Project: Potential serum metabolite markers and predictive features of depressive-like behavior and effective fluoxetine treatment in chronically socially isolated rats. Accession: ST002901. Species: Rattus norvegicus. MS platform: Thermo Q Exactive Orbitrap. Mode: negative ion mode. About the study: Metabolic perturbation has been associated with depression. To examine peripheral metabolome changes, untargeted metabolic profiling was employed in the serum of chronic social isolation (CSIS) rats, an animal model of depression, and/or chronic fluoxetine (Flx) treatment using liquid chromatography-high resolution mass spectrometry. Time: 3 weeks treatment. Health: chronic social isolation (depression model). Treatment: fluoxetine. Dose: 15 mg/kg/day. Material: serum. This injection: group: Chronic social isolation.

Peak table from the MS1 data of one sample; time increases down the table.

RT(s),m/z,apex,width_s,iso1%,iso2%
439,373.0920,7.6e4,16,-,-
439,190.0553,6.0e4,16,-,-
439,549.1610,5.0e4,17,-,-
439,115.0221,4.0e4,23,-,-
439,138.0320,4.0e4,33,-,-
439,93.0100,3.9e4,17,-,-
439,324.1122,3.9e4,20,-,-
439,162.8950,3.5e4,33,-,-
439,346.0730,3.2e4,13,-,-
439,792.5542,3.1e4,10,-,-
439,486.1289,2.5e4,13,-,-
439,244.0825,1.8e4,23,-,-
439,82.0303,1.6e4,26,-,-
439,351.0566,1.6e4,20,-,-
439,113.0369,1.6e4,20,-,-
439,255.0878,1.4e4,27,-,-
439,116.0730,1.3e4,37,-,-
439,339.1995,1.2e4,17,-,-
442,377.0700,4.4e5,16,21,-
442,119.0362,3.7e5,27,-,-
442,228.0104,3.1e5,16,-,-
442,132.8691,2.7e5,63,-,-
442,134.8663,1.7e5,44,-,-
442,300.0183,1.7e5,10,-,-
442,155.8753,1.5e5,20,-,-
442,248.0801,1.5e5,16,37,-
442,71.0139,1.5e5,53,-,-
442,215.0334,1.4e5,26,-,-
442,768.5552,1.3e5,10,45,12
442,497.1672,1.2e5,16,33,-
442,89.0025,1.1e5,20,-,-
442,66.0097,9.7e4,70,-,-
442,157.8732,8.9e4,20,-,-
442,354.1194,8.1e4,10,-,-
442,322.0949,6.0e4,23,-,-
442,157.0125,3.7e4,26,-,-
442,160.8979,3.6e4,30,-,-
442,89.0366,2.9e4,96,-,-
442,157.0264,2.9e4,26,-,-
442,247.0633,2.7e4,30,-,-
442,232.9322,1.8e4,16,-,-
442,256.0596,1.8e4,23,-,-
442,189.9322,1.8e4,33,-,-
442,143.0361,1.8e4,33,-,-
442,249.0780,1.8e4,23,-,-
442,248.9218,1.6e4,27,-,-
442,153.0316,1.5e4,23,-,-
442,115.0162,1.5e4,23,-,-
442,110.0261,1.3e4,13,-,-
442,269.9474,1.2e4,16,-,-
442,383.0831,1.2e4,16,-,-
442,362.8751,1.1e4,23,-,-
442,329.9682,1.1e4,20,-,-
442,229.9375,9.6e3,27,-,-
446,129.0570,5.6e5,36,-,-
446,222.0810,2.8e5,13,-,-
446,197.8086,2.2e5,16,-,-
446,164.0398,2.0e5,10,-,-
446,195.8115,1.7e5,13,-,-
446,477.1218,1.2e5,13,-,-
446,199.8057,8.8e4,16,-,-
446,136.8644,8.2e4,44,-,-
446,242.0521,7.7e4,83,-,-
446,186.0463,6.4e4,30,-,-
446,411.1271,6.3e4,16,-,-
446,187.8617,6.2e4,16,-,-
446,217.0302,4.0e4,23,-,-
446,164.8370,3.6e4,16,-,-
446,187.9426,2.8e4,40,-,-
446,277.0736,2.8e4,20,-,-
446,89.0075,2.7e4,40,-,-
446,163.9092,2.7e4,16,-,-
446,255.8222,2.7e4,13,-,-
446,226.0655,2.2e4,23,-,-
446,118.0173,2.2e4,16,-,-
446,141.8691,2.1e4,16,-,-
446,159.8704,1.9e4,30,-,-
446,305.0688,1.5e4,16,-,-
446,143.8660,1.4e4,20,-,-
446,185.0133,1.0e4,16,-,-
449,199.9974,3.4e5,13,18,-
449,205.9972,1.9e5,13,-,-
449,231.9319,1.5e5,73,-,-
449,418.0273,1.4e5,13,-,-
449,401.0006,8.9e4,13,-,-
449,168.9821,6.7e4,16,-,-
449,188.0936,5.8e4,16,-,-
449,321.0435,5.3e4,13,-,-
449,127.0889,4.5e4,13,-,-
449,167.0184,4.3e4,13,-,-
449,189.8589,4.1e4,13,-,-
449,135.0310,3.9e4,80,-,-
449,79.9571,3.7e4,23,-,-
449,808.5141,3.6e4,20,-,-
449,257.8195,2.1e4,13,-,-
449,90.0196,1.5e4,80,-,-
449,144.9605,1.4e4,27,-,-
449,351.1409,1.3e4,13,-,-
452,810.5296,4.5e5,13,52,-
452,412.9643,4.1e5,13,19,-
